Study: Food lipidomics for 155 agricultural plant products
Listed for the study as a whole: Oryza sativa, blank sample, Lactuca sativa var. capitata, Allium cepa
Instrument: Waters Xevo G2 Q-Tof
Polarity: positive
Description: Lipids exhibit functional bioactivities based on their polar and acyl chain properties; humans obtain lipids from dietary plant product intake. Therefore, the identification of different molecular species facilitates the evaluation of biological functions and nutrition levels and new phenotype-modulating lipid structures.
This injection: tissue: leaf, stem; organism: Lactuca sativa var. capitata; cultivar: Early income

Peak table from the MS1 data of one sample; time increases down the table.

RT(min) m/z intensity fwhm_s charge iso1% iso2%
0.33 172.135 7.2e2 3 - - -
0.33 207.132 6.5e2 2 - - -
0.33 259.173 6.2e2 1 - - -
0.33 401.159 6.0e2 2 - - -
0.33 601.197 5.8e2 3 - - -
0.33 185.119 5.5e2 3 - - -
0.33 153.093 4.6e2 2 - - -
0.33 200.165 3.4e2 2 - - -
0.33 107.071 3.4e2 1 - - -
0.33 228.157 3.1e2 2 - - -
0.33 211.096 3.0e2 4 - - -
0.34 209.156 8.2e2 3 - - -
0.34 257.135 7.5e2 2 - - -
0.34 241.147 6.4e2 3 - - -
0.34 413.155 5.7e2 3 - - -
0.34 367.185 4.4e2 2 - - -
0.34 157.050 4.3e2 2 - - -
0.34 217.109 4.0e2 3 - - -
0.34 411.147 1.0e3 2 - - -
0.34 213.141 8.4e2 3 - - -
0.34 298.098 6.5e2 3 - - -
0.34 209.124 5.5e2 2 - - -
0.34 193.128 4.8e2 3 - - -
0.34 387.172 3.0e2 3 - - -
0.34 309.226 7.5e2 2 - - -
0.34 189.038 7.0e2 2 - - -
0.34 207.161 6.3e2 2 - - -
0.34 181.120 5.8e2 5 - - -
0.34 188.959 4.8e2 5 - - -
0.34 210.148 4.6e2 4 - - -
0.34 359.167 3.7e2 4 - - -
0.34 157.122 3.6e2 5 - - -
0.34 133.100 3.2e2 2 - - -
0.35 247.061 1.6e3 5 - - -
0.35 179.145 1.5e3 3 - - -
0.35 215.165 1.3e3 2 - - -
0.35 149.023 5.3e2 2 - - -
0.35 209.139 4.6e2 6 - - -
0.35 212.167 4.3e2 3 - - -
0.35 197.004 4.2e2 6 - - -
0.35 473.230 4.0e2 2 - - -
0.35 209.113 3.8e2 3 - - -
0.35 218.051 3.8e2 1 - - -
0.35 201.149 3.5e2 4 - - -
0.35 271.190 1.2e3 4 - - -
0.35 167.106 9.0e2 3 - - -
0.35 237.147 5.9e2 3 - - -
0.35 147.932 5.4e2 6 - - -
0.35 170.127 5.4e2 2 - - -
0.35 199.169 4.3e2 5 - - -
0.35 400.212 4.0e2 4 - - -
0.35 169.125 3.9e2 2 - - -
0.36 163.130 1.4e3 2 - - -
0.36 400.193 7.1e2 3 - - -
0.36 396.215 6.6e2 3 - - -
0.36 275.200 5.6e2 5 - - -
0.36 259.182 4.1e2 2 - - -
0.36 293.198 3.3e2 3 - - -
0.36 267.159 3.2e2 4 - - -
0.36 227.130 6.8e2 4 - - -
0.36 155.972 6.0e2 3 - - -
0.36 293.208 5.2e2 2 - - -
0.36 227.185 4.4e2 5 - - -
0.37 163.066 4.6e2 2 - - -
0.37 207.148 3.4e2 2 - - -
0.37 241.086 1.1e3 5 - - -
0.37 211.133 5.4e2 4 - - -
0.37 218.056 4.3e2 1 - - -
0.37 207.137 3.8e2 3 - - -
0.38 231.153 8.1e2 5 - - -
0.38 235.166 4.2e2 3 - - -
0.38 195.137 1.3e3 10 - - -
0.38 276.197 7.3e2 4 - - -
0.38 396.221 6.5e2 6 - - -
0.39 103.958 3.3e2 2 - - -
0.40 178.122 1.0e3 7 - - -
0.40 218.048 5.5e2 2 - - -
0.40 226.147 4.7e2 3 - - -
0.40 200.068 4.5e2 3 - - -
0.40 227.104 3.8e2 1 - - -
0.40 237.182 3.2e2 2 - - -
0.40 317.189 3.0e2 4 - - -
0.40 198.153 5.6e2 2 - - -
0.40 187.130 5.3e2 7 - - -
0.40 190.952 4.2e2 2 - - -
0.40 253.175 4.7e2 2 - - -
0.40 590.255 3.9e2 3 - - -
0.40 171.113 3.1e2 3 - - -
0.41 214.089 1.1e3 2 - - -
0.41 215.126 5.9e2 2 - - -
0.41 170.129 5.5e2 3 - - -
0.41 161.132 1.5e3 7 - - -
0.41 175.146 7.5e2 1 - - -
0.41 149.932 6.9e2 10 - - -
0.41 218.054 4.2e2 2 - - -
0.41 193.167 3.3e2 2 - - -
0.42 283.183 7.4e2 1 - - -
0.42 225.151 6.8e2 2 - - -
0.42 237.149 5.7e2 2 - - -
0.42 213.148 4.3e2 2 - - -
